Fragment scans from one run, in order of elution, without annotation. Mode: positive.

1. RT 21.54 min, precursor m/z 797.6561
183.9992: 1000
185.0165: 38
613.5339: 50
655.6164: 41
737.5178: 257
738.4950: 174
779.6363: 159

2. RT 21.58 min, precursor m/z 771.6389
183.9962: 361
629.6139: 140
630.5098: 1000
753.5189: 45

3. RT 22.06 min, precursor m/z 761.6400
183.9541: 1000
184.9556: 313
185.9619: 108
743.5237: 151

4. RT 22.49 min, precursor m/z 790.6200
183.9736: 1000
184.9508: 179
262.1409: 101
264.1717: 57
610.5095: 274
612.5051: 48
628.5175: 77

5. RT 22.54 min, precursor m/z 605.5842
299.1634: 835
300.1889: 41
345.3147: 46
346.2299: 822
569.4729: 80
570.4565: 1000
586.5284: 31
588.4034: 996

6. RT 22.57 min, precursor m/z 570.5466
120.9879: 31
123.0795: 58
134.9955: 95
137.0227: 61
149.0188: 66
151.0616: 38
158.1178: 46
172.1069: 33
207.0939: 51
225.0942: 471
253.2470: 38
254.1908: 261
271.2244: 92
272.2073: 1000
299.1492: 413
328.2254: 198
496.4833: 95

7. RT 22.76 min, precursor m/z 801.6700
183.9814: 1000
184.9540: 209
185.9521: 58
658.2579: 36
771.2081: 45
782.4803: 136
783.5533: 167

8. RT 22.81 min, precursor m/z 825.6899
184.0369: 1000
642.5656: 34
765.6025: 143
766.5620: 239
795.4510: 63
796.1054: 45
807.6970: 192

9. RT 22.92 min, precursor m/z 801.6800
184.0193: 1000
185.0147: 194
186.1070: 38
782.6514: 128
783.6548: 110

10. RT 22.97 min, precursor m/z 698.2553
147.0660: 230
149.0452: 346
207.0328: 320
209.0120: 39
221.0849: 1000
225.0434: 431
239.0953: 196
281.0515: 450
295.1035: 310
299.0622: 186
355.0706: 94
369.1226: 134

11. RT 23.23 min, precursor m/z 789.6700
183.9844: 1000
184.9732: 187
185.9501: 38
770.5335: 139
771.5748: 94

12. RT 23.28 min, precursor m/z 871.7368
587.3995: 91
688.4907: 212
752.4534: 131
755.6736: 88
784.5093: 64
795.9131: 71
811.5454: 227
812.4856: 1000
813.4037: 828
814.5571: 103
825.4993: 123
828.7511: 79
835.6727: 82
840.9148: 79
851.9044: 122
853.5576: 891
854.5385: 181
862.5433: 67

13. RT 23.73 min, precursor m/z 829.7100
183.9424: 1000
184.9474: 254
185.9610: 55
769.3865: 33
770.4695: 70
799.2800: 154
800.1934: 58
810.9959: 59
811.6385: 316

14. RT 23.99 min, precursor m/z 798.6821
124.9992: 33
146.9820: 78
184.0735: 1000
185.0772: 68
264.2682: 68
420.3235: 34
593.5869: 67
739.5612: 140

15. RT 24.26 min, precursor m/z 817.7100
184.0349: 1000
185.0082: 303
186.0596: 81
798.9536: 30
799.7122: 261

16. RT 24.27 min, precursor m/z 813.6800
184.0067: 1000
632.6401: 55
633.6245: 156
672.6763: 54
753.5666: 31
794.8286: 88
795.6819: 855

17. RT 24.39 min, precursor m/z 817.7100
183.9571: 1000
184.9638: 223
185.9861: 70
799.6888: 247

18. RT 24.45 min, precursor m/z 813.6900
184.0255: 1000
633.7106: 55
672.6927: 33
753.6747: 36
794.8179: 61
795.6500: 453
796.7195: 47

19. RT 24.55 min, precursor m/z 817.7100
184.0425: 1000
185.0169: 227
186.0272: 78
799.0977: 42
799.7090: 228
817.7031: 42

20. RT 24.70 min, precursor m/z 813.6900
184.0379: 1000
184.8075: 31
474.3711: 109
475.3380: 84
753.4899: 78
794.7275: 54
795.6794: 313
796.5889: 63

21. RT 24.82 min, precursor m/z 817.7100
183.9806: 1000
184.9694: 158
186.0525: 40
757.4043: 52
799.6411: 253
800.5995: 45

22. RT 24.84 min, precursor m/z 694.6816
309.2787: 966
311.2943: 1000
676.6608: 112

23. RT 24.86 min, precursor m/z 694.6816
309.2429: 511
311.2215: 782
339.2599: 49
386.4096: 43
395.3456: 113
551.4063: 47
563.9293: 40
617.9483: 41
618.6518: 102
634.5120: 80
635.7537: 53
636.5811: 227
649.1041: 40
658.6511: 102
659.6130: 149
663.0946: 47
676.5135: 1000
677.5571: 433

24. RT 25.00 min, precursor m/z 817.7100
183.9678: 1000
184.9327: 185
186.0196: 61
537.3141: 33
539.2536: 62
757.5984: 88
799.6121: 341
800.5961: 72

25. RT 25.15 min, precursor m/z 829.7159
183.9919: 1000
573.4655: 90
769.6304: 36
811.6473: 371
812.5862: 33

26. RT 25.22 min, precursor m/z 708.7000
409.4061: 128
411.2628: 105
435.2920: 181
463.4329: 73
519.4155: 102
523.5099: 406
552.0095: 72
621.6008: 85
632.5532: 730
647.4326: 86
648.5413: 167
649.7712: 129
650.6039: 989
663.7311: 89
672.5941: 111
673.6328: 119
690.5508: 1000
691.6077: 662

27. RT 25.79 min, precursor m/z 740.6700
439.3493: 190
440.3712: 370
441.4500: 296
465.3834: 307
466.3841: 906
467.4025: 971
468.4058: 423
469.3959: 386
494.4377: 393
495.4130: 497
497.4279: 184
522.4698: 328
523.4344: 476
550.4873: 672
551.4579: 1000
579.4988: 276
722.7265: 233
723.6296: 294

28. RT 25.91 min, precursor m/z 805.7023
184.0390: 67
505.3411: 67
508.3936: 121
531.4167: 115
545.3900: 66
549.3815: 90
577.5466: 91
578.4326: 187
599.4745: 180
744.6131: 72
745.5743: 193
746.4742: 170
747.5601: 98
759.8798: 73
769.7128: 71
786.7233: 474
787.7040: 1000
788.6287: 569

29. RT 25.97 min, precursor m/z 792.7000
491.4036: 182
492.4119: 418
493.4232: 572
494.4279: 690
495.3932: 571
518.4362: 170
519.4471: 249
520.4234: 267
521.4293: 251
546.4299: 215
547.4538: 314
548.4772: 179
574.4753: 217
575.4889: 254
602.5290: 380
603.5707: 496
774.7162: 306
775.6364: 1000

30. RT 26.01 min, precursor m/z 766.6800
465.3734: 154
466.3769: 360
467.3805: 570
468.3812: 730
469.3624: 596
491.4084: 366
492.3870: 1000
493.3762: 927
494.3870: 159
495.3717: 197
521.4194: 181
549.4462: 166
551.4310: 208
576.4756: 462
577.4796: 792
578.4741: 408
579.4717: 650
749.5912: 356

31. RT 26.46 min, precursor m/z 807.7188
507.6128: 262
508.5469: 250
509.4875: 466
510.5181: 457
511.4399: 276
523.4636: 194
548.5276: 284
549.5233: 201
550.4667: 223
551.5931: 342
562.5261: 197
576.5436: 207
605.6142: 177
772.5761: 326
788.7148: 596
789.7029: 964
790.6815: 466
807.7128: 1000

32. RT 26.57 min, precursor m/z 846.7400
546.4660: 106
547.4423: 200
548.4658: 331
549.4446: 319
550.4614: 92
551.4590: 81
572.4714: 45
573.4727: 123
574.4946: 200
575.4726: 223
599.5039: 38
600.4944: 155
601.4825: 237
602.5146: 56
603.5665: 79
811.6768: 117
828.8353: 104
829.6905: 1000

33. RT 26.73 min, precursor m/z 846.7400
546.4493: 64
547.4230: 100
548.4196: 81
549.4102: 312
550.4133: 469
551.3980: 466
571.3678: 51
572.3864: 194
573.3891: 284
574.4231: 135
575.4042: 201
576.4011: 38
577.3885: 42
600.5190: 83
601.4133: 129
811.5862: 177
828.7980: 113
829.6078: 1000

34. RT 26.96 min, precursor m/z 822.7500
521.3954: 320
522.4088: 859
523.3954: 878
524.3900: 98
525.4411: 76
547.4008: 186
548.4373: 685
549.4252: 1000
550.4213: 778
551.3989: 849
575.4511: 85
576.4420: 317
577.4396: 478
578.4375: 208
579.4435: 277
604.4965: 70
605.5292: 119
805.5715: 443

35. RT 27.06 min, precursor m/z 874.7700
573.5339: 93
574.5019: 251
575.5128: 373
576.5074: 427
577.4996: 424
578.5065: 35
579.5190: 32
599.5114: 60
600.5239: 220
601.5377: 292
602.5319: 218
603.5183: 226
839.7542: 94
856.9434: 210
857.7556: 1000

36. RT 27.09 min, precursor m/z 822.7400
521.4561: 155
522.4927: 462
523.4664: 660
524.4728: 731
525.4756: 757
547.4788: 227
548.4867: 817
549.4608: 1000
550.4839: 334
551.4769: 431
575.5255: 125
576.5167: 465
577.5101: 626
578.5685: 141
579.5163: 180
605.5126: 57
787.7241: 50
805.7057: 289

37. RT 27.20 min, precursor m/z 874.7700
573.4393: 49
574.4507: 153
575.4641: 222
576.4612: 248
577.4733: 321
578.4639: 203
579.4727: 195
599.5294: 75
600.4609: 273
601.4609: 340
602.4420: 43
603.4434: 50
839.6515: 126
856.8939: 134
857.6945: 1000

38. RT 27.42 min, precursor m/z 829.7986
95.0853: 71
109.1012: 43
225.2216: 106
272.2966: 82
523.4727: 453
570.5475: 1000

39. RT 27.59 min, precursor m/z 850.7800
549.4677: 152
550.5026: 404
551.4976: 523
552.4969: 506
553.4760: 485
575.5575: 236
576.5305: 778
577.5015: 1000
578.5020: 236
579.4781: 287
604.5533: 55
605.5087: 77
833.6648: 182

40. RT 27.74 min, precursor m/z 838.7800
537.5076: 287
538.4991: 721
539.4929: 747
549.5344: 64
550.5175: 172
551.4928: 232
552.5128: 219
553.5137: 245
563.4877: 233
564.5433: 866
565.5162: 1000
566.4921: 83
567.5015: 111
577.5367: 96
578.5343: 404
579.5300: 515
593.5156: 92
821.7419: 202

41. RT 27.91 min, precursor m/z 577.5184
121.0278: 36
123.0499: 66
135.0247: 128
137.0639: 68
149.0710: 77
151.0700: 77
163.0767: 49
165.1122: 77
221.2160: 51
239.1978: 448
247.2254: 247
265.2496: 1000
313.2684: 223
321.2854: 178
503.4491: 112
577.5153: 694

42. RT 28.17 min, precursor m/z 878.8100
575.4707: 47
576.4950: 135
577.5048: 422
578.4912: 882
579.4623: 1000
580.4773: 174
581.4718: 178
603.4862: 147
604.4998: 551
605.4875: 634
861.6624: 209

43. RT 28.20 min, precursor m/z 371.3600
147.0336: 329
149.0485: 312
161.0363: 364
162.1444: 370
175.1100: 283
190.0673: 307
204.1198: 309
216.1240: 453
230.1321: 458
234.1534: 377
243.1578: 447
244.1449: 1000
248.1772: 292
258.1732: 570
259.1795: 379
260.1672: 719
274.1713: 563
288.1998: 642

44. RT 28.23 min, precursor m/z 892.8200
577.4438: 148
578.4298: 134
579.4267: 133
590.4590: 119
591.4702: 392
592.4625: 897
593.4320: 1000
594.4316: 92
595.4407: 67
603.4340: 162
604.4508: 484
605.4394: 568
606.4532: 66
607.4354: 87
618.4707: 144
619.4679: 236
874.8969: 41
875.6895: 248

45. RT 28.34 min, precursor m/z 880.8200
552.4301: 42
577.5110: 233
578.4965: 760
579.4780: 1000
580.4750: 680
581.4666: 659
605.4998: 227
606.4979: 790
607.4777: 898
863.6933: 140

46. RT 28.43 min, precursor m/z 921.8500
579.5397: 111
606.3649: 65
619.4171: 55
621.5876: 127
622.5385: 112
624.6001: 61
632.5879: 58
634.5510: 56
637.4934: 98
639.6787: 59
641.6232: 54
816.2040: 81
844.8200: 58
863.8336: 73
876.9927: 87
903.8719: 380
904.8249: 283
921.8412: 1000

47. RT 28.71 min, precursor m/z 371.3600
134.9992: 308
146.9822: 298
161.0045: 414
162.0227: 359
190.0900: 406
204.0727: 356
215.0834: 383
216.0891: 468
230.0858: 409
234.1203: 354
243.1271: 474
244.1411: 1000
258.1272: 579
259.1907: 387
260.1622: 736
274.1833: 588
288.1641: 615
314.1995: 297

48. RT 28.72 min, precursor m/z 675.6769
267.1273: 42
305.2260: 844
306.1277: 1000
307.1444: 432
308.2973: 32
369.2390: 614
370.3153: 38
617.3562: 52
619.3200: 54
639.9315: 49
657.4861: 222
658.4976: 96

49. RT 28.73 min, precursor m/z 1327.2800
639.6243: 285
927.0660: 140
1018.7242: 263
1029.9094: 212
1054.8632: 166
1105.2916: 160
1172.3090: 246
1208.4053: 172
1232.8739: 191
1251.0681: 225
1253.2253: 375
1259.3082: 235
1266.6858: 240
1269.6849: 312
1278.3721: 150
1278.9757: 251
1291.0571: 153
1309.2521: 1000

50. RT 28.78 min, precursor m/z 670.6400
303.2546: 594
369.3199: 379
370.4089: 727
371.4013: 523
397.3770: 88
477.0803: 95
524.5693: 134
525.4742: 103
583.4787: 88
591.5220: 90
594.4674: 81
610.4537: 120
612.6133: 184
624.5477: 81
625.7540: 77
652.5088: 1000
653.5234: 593
654.3835: 82

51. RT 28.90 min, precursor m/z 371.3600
135.0413: 479
136.0278: 500
146.9820: 521
161.0836: 471
162.0712: 599
190.1461: 518
204.1913: 630
216.2094: 534
230.1616: 484
234.1832: 614
244.1780: 1000
245.2102: 702
258.2106: 644
259.2180: 812
260.2557: 658
274.2541: 722
288.2713: 708
289.3102: 546

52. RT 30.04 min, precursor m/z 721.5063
387.1531: 129
437.1912: 98
547.3370: 77
575.4803: 74
597.3637: 104
618.4407: 71
633.3377: 131
636.0004: 104
645.3011: 100
646.6186: 126
661.4993: 470
662.7773: 114
663.5139: 302
676.6915: 82
702.5784: 774
703.5660: 1000
704.6194: 547
705.4321: 97

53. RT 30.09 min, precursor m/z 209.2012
135.0988: 49
138.9715: 420
149.0607: 708
149.8760: 58
152.1504: 81
153.1681: 166
163.0566: 76
166.8214: 365
173.1419: 77
181.2261: 102
191.0428: 1000
192.8852: 30

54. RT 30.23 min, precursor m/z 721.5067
534.3701: 177
575.3887: 144
633.3882: 282
634.4586: 142
647.5662: 258
659.6348: 211
660.8333: 141
661.5089: 365
663.1954: 422
674.6446: 139
675.6852: 178
684.5801: 148
686.6817: 133
687.4380: 292
689.5493: 159
702.8292: 672
703.6503: 1000
704.6564: 451

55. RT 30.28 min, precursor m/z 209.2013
110.0909: 72
117.0765: 34
124.1620: 50
137.1339: 74
139.0096: 361
145.1736: 41
147.1577: 31
148.9729: 860
151.0714: 70
163.0172: 114
166.9380: 436
173.1053: 83
177.1383: 49
182.0751: 649
190.1788: 59
191.0551: 1000

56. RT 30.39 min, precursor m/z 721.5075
199.1793: 81
365.1528: 80
463.2304: 108
531.4445: 111
533.1718: 90
619.5397: 90
627.4201: 88
633.3289: 115
635.6301: 100
647.3093: 158
660.8481: 180
661.4634: 346
663.5759: 307
677.5526: 125
679.5893: 82
702.6636: 532
703.5734: 1000
704.5878: 214

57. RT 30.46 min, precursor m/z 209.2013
100.0551: 143
121.9964: 38
134.9506: 83
139.0789: 378
148.9704: 872
151.0591: 58
152.0017: 118
153.0712: 141
163.1111: 72
165.9226: 88
166.9991: 569
167.9938: 52
177.1313: 39
181.0883: 66
182.0953: 807
191.1461: 1000
192.1049: 95
206.1056: 48

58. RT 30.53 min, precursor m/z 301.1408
143.0395: 90
152.9588: 209
169.0386: 144
171.0226: 161
187.0641: 109
197.0601: 99
209.1057: 134
213.0521: 207
227.0004: 86
238.1724: 85
240.2730: 648
241.1121: 372
242.0049: 102
243.0438: 198
245.0786: 353
255.0476: 167
283.1408: 1000
284.1572: 123

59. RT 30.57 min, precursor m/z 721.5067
373.0624: 92
573.3666: 92
591.2838: 154
597.4767: 102
633.3289: 164
647.1935: 120
658.5944: 113
660.5679: 127
661.4910: 295
662.5524: 108
663.4219: 273
675.6745: 105
685.5769: 91
689.3707: 288
691.2440: 99
702.6565: 340
703.5373: 1000
704.4880: 337

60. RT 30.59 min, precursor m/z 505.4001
209.0474: 149
211.0053: 153
269.0503: 97
271.1442: 107
282.9640: 177
285.1006: 177
297.1016: 128
345.0440: 88
357.1478: 168
417.1388: 155
431.1232: 417
445.2960: 123
447.1310: 320
461.0015: 114
487.3686: 1000
488.3443: 396
496.6810: 928
497.3611: 241

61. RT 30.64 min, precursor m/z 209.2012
100.1074: 140
109.0013: 37
124.0223: 34
139.1024: 191
148.9426: 624
151.0897: 90
152.1054: 81
153.0725: 57
163.0421: 47
166.1764: 112
167.0197: 357
182.0819: 430
190.9681: 1000
192.0756: 41

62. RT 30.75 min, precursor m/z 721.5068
387.3134: 153
531.3368: 158
563.4415: 159
591.4393: 477
597.5897: 183
604.6696: 139
605.4329: 149
636.2488: 152
643.5613: 145
647.4285: 306
660.7470: 144
661.5693: 485
663.3253: 661
685.7180: 187
687.2083: 163
702.7195: 539
703.6197: 1000
704.6414: 479

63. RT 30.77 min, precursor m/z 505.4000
136.9193: 153
197.1277: 240
209.0585: 224
211.0115: 196
269.1790: 151
283.0338: 291
285.0885: 229
297.1930: 172
417.2208: 139
431.1501: 560
445.2119: 212
447.1817: 422
469.3154: 138
487.2289: 1000
488.3535: 252
496.7490: 812
497.3716: 372
505.4063: 624

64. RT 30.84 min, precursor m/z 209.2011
100.0844: 256
109.1214: 39
110.1011: 46
123.1181: 39
123.9341: 62
135.0310: 61
138.1513: 40
139.0112: 472
148.9638: 896
151.1166: 82
152.1202: 55
153.1210: 139
166.8686: 599
168.0263: 169
173.1371: 31
182.1090: 545
182.9359: 33
191.0462: 1000

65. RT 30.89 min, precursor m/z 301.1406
170.9648: 245
196.8535: 346
210.9429: 206
213.0938: 326
213.9414: 157
215.0928: 218
227.1376: 166
240.0544: 828
240.8931: 443
241.9206: 179
243.0553: 316
245.0134: 468
259.1520: 284
266.2416: 139
271.0851: 232
283.1756: 1000
284.0631: 161
301.1361: 810

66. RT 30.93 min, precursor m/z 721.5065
196.9786: 95
397.2547: 84
509.4199: 84
515.3105: 142
517.3649: 86
531.2266: 77
591.3145: 91
597.4503: 133
633.4471: 109
647.2524: 207
661.4964: 329
663.4883: 291
685.5526: 130
687.1090: 91
689.1933: 102
702.8047: 249
703.6594: 1000
704.6827: 451

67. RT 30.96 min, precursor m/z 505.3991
197.0843: 149
209.0916: 261
211.1529: 119
283.0586: 113
285.1631: 92
337.1029: 106
357.1846: 256
413.2711: 110
417.3088: 218
431.1243: 657
445.3174: 212
447.2190: 343
459.3202: 136
471.2111: 94
486.5939: 115
487.4012: 732
488.4365: 287
497.0069: 1000

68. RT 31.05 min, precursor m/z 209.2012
100.0822: 233
110.0401: 41
113.0542: 57
114.9655: 40
121.0774: 49
139.0781: 231
148.9491: 571
151.0745: 71
152.1761: 69
153.0997: 138
162.0910: 40
163.0577: 50
167.0855: 404
177.0399: 58
179.1792: 43
182.2186: 637
191.0503: 1000
192.1583: 138

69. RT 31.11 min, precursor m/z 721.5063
443.2368: 86
501.2101: 147
575.4150: 93
591.2892: 124
597.3495: 149
634.4988: 151
636.4564: 85
647.2386: 130
660.6869: 157
661.5973: 394
662.6066: 146
663.4814: 244
676.4764: 92
685.6525: 139
689.6452: 99
702.5693: 360
703.5861: 1000
704.7209: 157

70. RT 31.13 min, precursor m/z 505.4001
209.0571: 141
282.9971: 193
285.0631: 96
297.1732: 178
313.2160: 94
345.2674: 107
357.1415: 242
392.6621: 119
413.2327: 96
420.2376: 93
431.2191: 514
445.2602: 147
447.1928: 358
471.1934: 155
487.3149: 888
488.4297: 196
496.9275: 1000
505.4048: 666

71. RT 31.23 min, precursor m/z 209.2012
100.1368: 312
110.1125: 48
117.0926: 68
124.1430: 76
140.0788: 37
148.9282: 743
151.0802: 93
153.0434: 122
163.1523: 102
165.0626: 34
166.0331: 108
167.0916: 350
177.1326: 37
181.1169: 67
182.1324: 768
189.7881: 141
191.0479: 1000
191.8508: 52

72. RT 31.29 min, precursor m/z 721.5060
387.1626: 121
551.0916: 96
589.2827: 112
591.3702: 124
597.6481: 162
633.3879: 141
636.4449: 196
647.3361: 234
661.5085: 256
662.6755: 97
663.5025: 228
675.5203: 97
677.6259: 99
685.6212: 150
687.3112: 138
702.5999: 338
703.5695: 1000
704.6393: 177

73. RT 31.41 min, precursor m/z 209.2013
83.0680: 31
97.0422: 57
100.1286: 268
110.1181: 59
112.9793: 37
123.1448: 73
125.1106: 31
135.1334: 66
139.0612: 278
149.0606: 662
151.1468: 33
163.1863: 100
164.9994: 46
167.0902: 346
173.0897: 75
177.1572: 38
191.1041: 1000

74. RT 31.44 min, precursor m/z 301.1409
123.0943: 228
136.9257: 136
180.9664: 98
189.0978: 140
197.0654: 173
214.0379: 106
239.2997: 96
240.2137: 362
242.0511: 241
245.0541: 386
255.1099: 205
255.9744: 87
257.2627: 118
259.0529: 238
269.0515: 108
282.3481: 84
283.1014: 1000
284.0790: 241

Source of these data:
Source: Homo sapiens
MS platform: LTQ Velos ETD
Method: LC-MS/MS lipidomics, positive mode
Material: blood plasma
Clinical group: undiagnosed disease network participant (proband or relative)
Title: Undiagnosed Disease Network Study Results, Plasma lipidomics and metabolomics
